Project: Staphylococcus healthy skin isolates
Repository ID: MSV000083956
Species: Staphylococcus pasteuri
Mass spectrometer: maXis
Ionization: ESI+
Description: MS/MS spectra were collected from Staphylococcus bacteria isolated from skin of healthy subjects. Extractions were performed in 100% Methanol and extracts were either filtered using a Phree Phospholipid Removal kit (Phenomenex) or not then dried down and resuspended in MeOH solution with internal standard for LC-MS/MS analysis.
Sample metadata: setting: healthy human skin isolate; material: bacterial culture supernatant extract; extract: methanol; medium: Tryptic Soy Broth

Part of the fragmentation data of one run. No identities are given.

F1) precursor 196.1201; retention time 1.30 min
196.1184=288
190.0498=126
180.1018=105
179.0839=406
169.7970=65
169.1340=738
152.0937=97
147.0835=178
137.0409=58
130.0881=220
129.0894=186
120.0793=1000
103.0566=152
100.0556=42
99.0928=196
84.0593=86

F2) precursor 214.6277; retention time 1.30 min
213.1260=212
208.1145=89
202.1084=66
195.0804=82
188.1414=76
186.1345=119
185.1272=307
181.0963=134
173.1325=93
173.0900=125
170.1459=148
169.1358=95
157.1298=220
130.0495=1000
115.0880=97
102.0621=111
86.0075=70
84.0408=224

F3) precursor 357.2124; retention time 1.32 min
357.2119=773
340.1862=101
246.1515=114
244.1352=169
243.1384=163
242.1516=1000
227.1735=162
227.0994=294
225.1291=243
213.1639=143
211.1450=132
211.1056=104
199.1028=119
173.0927=118
147.0739=97
133.0646=199
131.1236=101
114.0927=115

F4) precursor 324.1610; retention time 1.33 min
324.1580=305
301.1477=125
293.1563=123
272.1342=935
255.1092=115
244.1653=183
230.1493=133
230.1142=112
229.1546=1000
219.1480=201
207.1159=119
200.1564=124
183.1480=323
173.1307=193
166.0813=135
155.0881=121
131.0161=136
130.0463=129

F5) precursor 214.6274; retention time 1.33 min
213.1140=408
199.1009=183
197.1342=183
187.1386=329
185.1684=196
169.1609=192
168.1161=242
168.0854=208
166.1213=196
158.0586=233
157.1338=392
147.1097=183
142.1021=213
131.0510=354
130.0520=1000
123.0744=333
102.0514=229
84.0449=254

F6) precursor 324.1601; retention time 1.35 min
324.1554=299
314.1163=284
301.1588=200
273.1361=303
272.1393=1000
271.1480=232
247.1321=205
244.1649=316
244.1326=245
235.1165=273
229.1489=844
227.1126=258
219.1443=371
200.1465=213
183.1504=450
173.1361=203
120.0765=198
115.0884=222

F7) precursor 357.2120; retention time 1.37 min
357.2116=885
355.2007=72
340.1700=89
268.1654=80
244.1176=77
243.1584=73
242.1485=1000
240.1635=78
225.1256=129
208.1071=68
199.1780=80
197.1290=106
187.1062=117
173.0918=159
133.0600=227
129.1043=163
116.0676=85
86.0939=138

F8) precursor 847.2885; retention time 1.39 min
847.2838=1000
807.9972=233
749.3091=153
701.2177=108
603.2286=142
582.3036=91
474.1918=282
444.2409=113
345.1531=117
328.1239=237
282.1040=102
276.1253=205
259.1071=164
244.1275=184
241.0873=128
229.1549=97
171.0769=85
165.0961=109

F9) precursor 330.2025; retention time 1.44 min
312.1829=178
312.1588=207
227.1693=370
218.1139=315
217.1148=1000
215.0959=305
213.1137=156
211.1376=360
199.1735=218
199.1381=173
189.0702=156
187.1013=309
185.0949=140
183.1137=179
129.0970=127
128.1072=128
120.0615=202
86.0951=159

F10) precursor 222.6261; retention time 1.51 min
214.1148=58
213.0783=58
201.1221=284
199.1127=40
185.1685=64
174.1347=50
173.1278=365
131.0523=59
130.0499=1000
115.0865=256
102.0572=64
84.0422=101

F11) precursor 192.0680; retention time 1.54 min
192.0646=1000
175.0582=124
174.0533=562
174.0289=149
163.9632=90
156.1107=107
156.0841=169
150.0536=246
146.0601=373
145.0705=134
144.0672=672
133.0301=308
127.9117=65
120.0742=40
105.0424=157
104.0527=224
99.0298=119
98.0637=333

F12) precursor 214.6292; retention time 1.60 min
213.1218=54
205.1078=43
194.1303=46
192.1088=42
186.1355=52
185.1269=228
170.0720=41
166.1206=149
158.1202=56
157.1359=177
157.1155=53
131.0510=54
130.0508=1000
130.0202=72
115.0839=210
102.0572=70
97.0793=46
84.0436=126

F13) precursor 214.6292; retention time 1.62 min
213.1267=128
199.1055=57
185.1271=202
166.1217=53
157.1309=92
131.0521=75
130.0508=1000
130.0100=46
128.0995=42
115.0880=192
102.0574=106
101.0731=54
84.0435=223

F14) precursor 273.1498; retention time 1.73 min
256.1341=130
252.1005=101
230.1096=1000
225.0805=107
215.1286=161
213.0867=142
212.1036=146
202.1242=105
195.0736=125
187.0668=183
130.0522=130
129.1042=333
120.0817=144
119.0821=139
118.0868=498
112.0735=101
110.0701=143
102.0577=169

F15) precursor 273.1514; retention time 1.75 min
259.1040=410
235.0825=442
230.1118=1000
229.1207=500
228.1329=395
226.1585=584
215.1355=605
201.1016=669
196.1102=542
181.0995=468
171.1166=442
169.0986=421
159.1090=458
133.0617=558
118.0874=763
116.0652=826
112.1111=395
86.0985=526

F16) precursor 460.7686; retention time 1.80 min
459.2432=867
458.2518=379
246.1400=382
245.1143=456
244.1296=717
235.0966=279
234.1115=259
232.1289=237
231.1193=385
230.1125=1000
229.1576=336
227.1751=270
217.1196=798
217.0846=306
201.1256=237
199.1822=345
187.1050=498
129.1023=234

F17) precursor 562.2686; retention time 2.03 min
560.2872=1000
559.3162=155
559.2853=147
544.2407=470
469.2091=263
441.2180=161
356.1275=700
336.1605=155
292.1276=172
288.1925=182
253.1305=201
244.1304=174
233.1276=207
217.1170=750
215.1382=246
197.1284=220
191.0827=201
181.0992=162

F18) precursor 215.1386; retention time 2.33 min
187.0961=781
186.1624=625
174.0448=641
169.1237=766
112.0483=1000

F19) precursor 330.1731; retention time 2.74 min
328.2133=88
316.1709=73
268.1649=267
246.1377=83
246.1133=128
245.1138=1000
229.1540=91
227.1014=179
217.1368=137
213.1619=108
213.1183=80
197.1247=63
185.1568=66
171.1141=347
148.0599=218
143.1201=139
120.0712=88
116.0722=129

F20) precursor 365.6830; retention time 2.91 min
340.1340=138
289.1261=75
245.1671=159
245.1514=120
245.1217=97
244.1673=812
243.0772=218
229.1517=100
226.1542=68
217.1358=318
216.0904=66
215.0836=188
168.0857=123
167.0820=1000
147.1122=98
129.0995=75
120.0669=130
116.0722=113

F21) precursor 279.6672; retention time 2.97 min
264.1453=63
263.1395=198
200.1462=76
199.1448=562
197.1277=90
195.1008=46
183.1306=93
182.1154=100
180.0998=57
172.1532=64
171.1485=311
169.1338=106
167.1155=60
167.0873=62
166.0865=836
121.0847=94
120.0800=1000

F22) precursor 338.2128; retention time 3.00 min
280.1560=87
279.1367=153
276.1784=73
261.1335=75
237.1356=363
235.1450=59
233.1400=119
221.0678=71
220.1054=189
209.1021=76
206.1094=62
193.1677=59
178.1310=90
166.0621=207
132.1030=80
116.0701=1000
116.0418=57
86.0985=68

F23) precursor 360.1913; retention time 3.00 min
360.1930=1000
358.2733=287
358.2237=395
358.1956=369
342.1791=138
290.1646=144
276.1415=153
263.1336=545
257.1924=176
245.1933=333
235.1391=151
227.1711=569
213.1230=140
199.1836=210
171.0654=136
145.0764=146
118.0890=280
116.0757=146

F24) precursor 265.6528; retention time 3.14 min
256.1394=245
253.1343=240
252.1396=410
243.1470=325
239.1355=225
229.1694=670
229.1047=190
217.1186=365
186.1102=170
183.1425=490
178.0901=170
156.0889=180
155.0800=650
132.1016=265
127.0926=330
127.0710=180
120.0758=245
86.0965=1000

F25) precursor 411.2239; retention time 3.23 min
409.2081=314
385.2421=209
367.2362=299
338.1310=201
310.2101=138
273.1649=119
272.1598=792
254.1455=153
242.0781=136
241.0820=1000
216.1435=197
215.1384=664
213.0877=369
197.1272=333
195.0760=295
169.1331=813
155.0777=276
116.0728=225

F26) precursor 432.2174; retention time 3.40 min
374.1729=80
326.1732=128
316.1648=63
300.1655=52
298.1664=72
245.1264=155
244.1262=63
229.1521=99
227.1014=199
225.1269=65
224.1145=123
223.1444=55
223.1080=533
217.1298=81
213.1565=49
169.0966=123
120.0812=1000
116.0726=140

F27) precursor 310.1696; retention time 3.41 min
310.1670=1000
291.1958=55
264.1602=317
256.1118=48
247.1341=98
221.1250=42
205.0956=33
197.1162=68
194.1186=46
193.0993=101
166.0820=53
165.1066=60
155.0926=35
146.0578=38
114.0527=71
110.0744=34
95.0878=40
83.0698=39

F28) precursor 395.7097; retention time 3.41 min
376.1984=344
376.1561=137
350.2133=156
261.1216=160
251.2072=113
251.1488=107
244.1345=169
238.1410=270
237.1344=482
230.1544=194
229.1548=1000
229.1042=118
220.1066=134
212.1014=98
211.1367=113
183.1438=149
166.0548=118
116.0640=147

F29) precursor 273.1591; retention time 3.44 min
273.1573=1000
253.0697=122
228.1384=110
212.1165=110
210.1269=263
195.0531=92
186.0978=46
145.1008=110
144.0823=106

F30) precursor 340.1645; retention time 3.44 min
340.1647=888
322.1105=141
313.2058=156
294.1685=158
293.0933=176
272.3197=242
265.1618=193
235.1216=156
234.1230=1000
233.1165=150
209.1264=199
196.1141=144
186.1073=196
183.0585=265
177.0895=150
164.1051=135
146.0599=161
116.0666=158

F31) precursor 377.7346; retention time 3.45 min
376.2248=108
310.1389=91
282.1904=530
265.1656=150
263.1404=94
255.2001=82
238.1744=134
230.1569=210
229.1558=1000
227.1247=82
225.1802=98
223.1441=103
223.1180=89
195.1454=175
183.1551=115
169.1346=151
123.0866=103
116.0725=166

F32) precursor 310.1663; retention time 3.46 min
310.1699=1000
308.1787=96
308.0864=79
281.1570=117
265.1602=157
264.1504=292
263.1253=89
249.1262=86
204.1234=86
197.1170=161
184.1566=86
169.1235=120
152.0908=79
151.0856=98
137.0724=101
130.0668=82
102.0557=84
94.0374=82

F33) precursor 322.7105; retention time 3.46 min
321.1843=68
320.2119=80
319.2159=439
302.1820=72
297.2386=55
291.2191=127
274.1885=71
261.1506=49
229.1471=47
178.1357=321
178.1041=96
175.1153=51
162.0900=104
147.0836=60
119.0604=48
118.0821=64
116.0710=1000
87.1021=54

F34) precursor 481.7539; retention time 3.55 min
471.2256=109
444.2499=73
415.2480=104
326.1661=192
268.1661=108
245.1299=258
244.1318=71
229.1549=198
228.1051=201
227.1083=287
224.1072=169
223.1053=633
217.1339=130
213.1246=250
199.1077=169
183.1110=119
171.1144=120
120.0805=1000

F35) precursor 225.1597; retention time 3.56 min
225.1621=1000
207.7703=40
207.1301=194
206.9702=57
194.1423=81
178.1510=142
169.0979=327

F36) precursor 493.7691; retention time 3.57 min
399.2010=77
383.2250=98
366.2281=68
365.2173=132
362.2081=71
337.2192=94
263.1351=217
252.1407=93
245.1300=154
240.1703=81
235.1431=135
229.1547=325
217.1324=103
199.1446=87
183.1489=240
136.0774=122
117.0759=102
116.0714=1000

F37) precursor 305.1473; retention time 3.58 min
305.1483=357
286.0152=103
260.1302=111
257.1173=87
244.1426=65
243.1504=96
221.0858=89
219.0751=1000
186.1222=145
176.0858=106
175.0865=423
174.9930=67
174.0516=59
159.0653=145
158.0544=218
157.0689=81
132.0396=58
130.0654=73

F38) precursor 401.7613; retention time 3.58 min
400.1953=47
377.2000=53
376.2023=142
364.2329=141
362.1787=65
261.1313=49
259.1785=49
252.1643=79
251.1510=516
244.0788=50
234.1230=75
230.1557=76
230.1199=51
229.1548=1000
223.1620=58
190.1309=46
183.1498=60
116.0716=154

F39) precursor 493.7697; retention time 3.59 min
408.2023=76
399.1954=79
383.2239=145
365.2165=129
337.2213=160
286.1737=95
263.1408=357
252.1335=106
245.1279=255
244.1308=89
235.1425=248
229.1539=610
217.1344=169
199.1398=95
183.1461=90
171.1483=97
117.0715=141
116.0699=1000

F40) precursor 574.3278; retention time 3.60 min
572.3033=148
344.1599=94
316.1664=128
251.1452=50
245.1248=62
244.1283=44
230.1565=115
230.1109=220
229.1547=1000
215.1365=175
213.0882=41
199.1471=55
197.0917=140
183.1483=59
171.1486=45

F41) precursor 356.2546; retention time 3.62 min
356.2554=1000
354.1992=402
315.1939=156
310.2015=175
310.1160=163
301.0885=160
294.1041=233
249.1255=153
243.1692=555
241.1572=150
233.0932=181
217.0837=156
211.1331=150
207.1564=153
204.1005=169
196.0632=233
154.1635=294
116.0721=156

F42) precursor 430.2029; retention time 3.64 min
430.2082=233
326.2114=70
316.1760=100
300.1079=67
299.1072=187
298.1720=153
296.1002=96
251.1492=67
244.1318=123
230.1608=90
229.1551=1000
215.1322=66
201.1238=95
199.0869=92
195.1123=70
188.0807=86
174.0611=124
124.0916=65

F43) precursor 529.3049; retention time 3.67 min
529.3049=189
381.1548=87
348.2026=61
340.1896=58
316.1633=53
301.1522=60
283.1044=56
273.1641=120
245.1233=58
244.1399=61
230.1575=69
229.1546=1000
225.1582=54
223.1019=132
215.1385=135
199.1458=56
120.0806=189
116.0730=116

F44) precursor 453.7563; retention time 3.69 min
383.2349=236
350.2151=164
313.1867=182
286.1516=168
285.1929=312
247.1514=180
245.1318=164
233.1370=177
231.1156=245
230.1615=313
230.1136=1000
229.1534=494
225.0686=757
215.1409=168
213.0842=180
183.1479=169
120.0784=225
116.0713=202

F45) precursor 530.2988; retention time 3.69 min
530.2950=684
303.1548=118
275.1823=159
272.1650=155
257.1527=123
246.0973=124
244.1274=226
235.1460=165
230.1594=311
229.1542=1000
217.1292=114
216.1396=131
215.1374=721
213.1005=125
189.1267=117
155.0794=141
148.0647=172
120.0843=168

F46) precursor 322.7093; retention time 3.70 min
321.1617=70
319.2127=376
309.2140=59
291.2286=59
287.1510=64
234.1073=55
230.1444=56
219.1449=70
215.0701=80
211.1105=74
207.1307=58
206.1296=316
179.1369=58
179.0469=77
178.1358=632
177.1137=79
116.0712=1000
116.0403=55

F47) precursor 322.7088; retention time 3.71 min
319.2075=274
319.1178=131
291.2166=338
278.0965=187
277.2043=169
276.2382=133
221.1555=131
218.1301=302
208.1009=249
207.1370=128
207.1051=272
206.1280=205
179.1084=285
178.1332=1000
167.1250=136
116.0726=344
102.0641=131
85.0201=149

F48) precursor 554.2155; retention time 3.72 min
554.2209=146
552.2873=181
535.2786=86
407.1562=120
342.1815=120
339.2028=94
326.2052=467
324.1580=347
246.1151=152
245.1114=1000
244.1267=145
230.1517=101
230.1141=159
229.1553=388
215.1360=91
211.1457=141
183.1503=166
118.0838=90

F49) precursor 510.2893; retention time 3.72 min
510.2859=441
508.2035=288
507.1894=248
396.2298=262
395.2298=816
376.2225=260
367.2335=264
326.2026=306
282.1476=1000
247.1141=246
246.1170=246
245.1116=674
237.1243=293
229.1525=920
215.1343=446
213.1628=344
213.0840=306
116.0698=450

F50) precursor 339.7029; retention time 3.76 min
338.1907=77
325.1971=310
324.2295=129
294.1441=97
240.1242=169
220.0755=114
219.0825=146
212.1219=641
212.0732=107
197.1214=122
186.0815=80
185.1091=81
183.1561=77
175.0851=80
154.0645=75
132.1013=81
117.0766=208
116.0704=1000

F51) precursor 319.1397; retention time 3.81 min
319.1391=1000
301.1260=108
301.0990=78
292.1753=93
281.1328=93
278.1290=214
277.1233=520
277.0452=76
263.1421=86
257.1234=78
231.1257=529
191.1462=91
185.1149=63
182.0703=71
163.0574=291
159.0945=88
150.0578=88
86.0946=97

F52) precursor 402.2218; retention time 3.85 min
402.2236=710
400.2797=49
360.1377=48
358.2016=77
356.2205=79
331.1605=50
312.1853=102
257.1534=182
255.2073=60
244.1387=111
243.1333=1000
198.1413=46
197.1269=229
169.1301=114
167.1140=155
132.1042=59
129.1035=61
116.0699=122

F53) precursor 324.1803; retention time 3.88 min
324.1779=1000
322.1949=92
279.1877=53
278.1758=215
264.1836=46
263.1818=43
261.1581=48
251.1661=54
245.1448=47
244.1320=95
213.1593=51
211.1358=85
209.1187=47
208.0863=53
204.1032=54
180.1070=74
178.0686=89
163.0833=75

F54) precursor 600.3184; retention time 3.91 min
600.3139=499
486.2590=203
485.2519=524
373.1717=212
372.1704=287
360.1927=341
326.2058=352
275.1142=273
263.1389=204
251.1537=250
247.1206=275
245.1222=200
244.1317=298
230.1067=295
229.1527=1000
227.1041=198
215.1399=200
211.1420=243

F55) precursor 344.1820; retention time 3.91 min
342.1016=406
326.1949=180
320.1895=134
319.1828=818
244.1347=136
229.1470=281
227.1039=278
223.1538=123
201.1130=185
199.1284=125
186.1500=160
173.1180=240
172.1147=1000
167.0529=160
148.0812=132
147.0782=256
130.0497=172
84.0446=167

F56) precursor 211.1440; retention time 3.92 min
183.1476=1000

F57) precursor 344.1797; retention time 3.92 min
319.1782=769
283.1761=310
229.1522=371
228.1072=253
227.1060=384
202.0509=227
184.1327=271
174.0656=231
173.1101=310
172.1144=1000
167.0600=266
147.0669=415
138.0893=249
115.0890=231
110.0686=218
102.0565=367
101.0663=271
84.0463=284

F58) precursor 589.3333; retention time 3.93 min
380.1823=141
360.1966=133
347.1271=140
341.2164=128
327.2088=159
326.2091=1000
319.1480=167
286.1750=148
264.1310=386
245.1126=351
230.1541=188
230.1107=199
229.1534=646
215.1408=164
195.1137=132
184.0754=404
183.1478=169
116.0667=152

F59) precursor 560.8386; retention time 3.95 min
558.3282=299
472.2877=260
428.2684=252
360.1881=373
360.1591=415
344.1742=1000
342.1755=273
329.1609=231
264.1306=417
263.1321=231
245.1206=273
236.1364=218
230.1522=218
229.1547=908
227.1065=346
211.1818=299
199.1463=231
199.0951=247

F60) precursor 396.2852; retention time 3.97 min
396.2803=286
394.1691=51
283.2198=93
282.2238=140
281.2191=1000
281.1817=89
281.1451=76
270.0660=41
263.1392=45
255.2192=41
254.2311=144
253.2266=709
154.1556=79
140.1414=71
116.0684=55
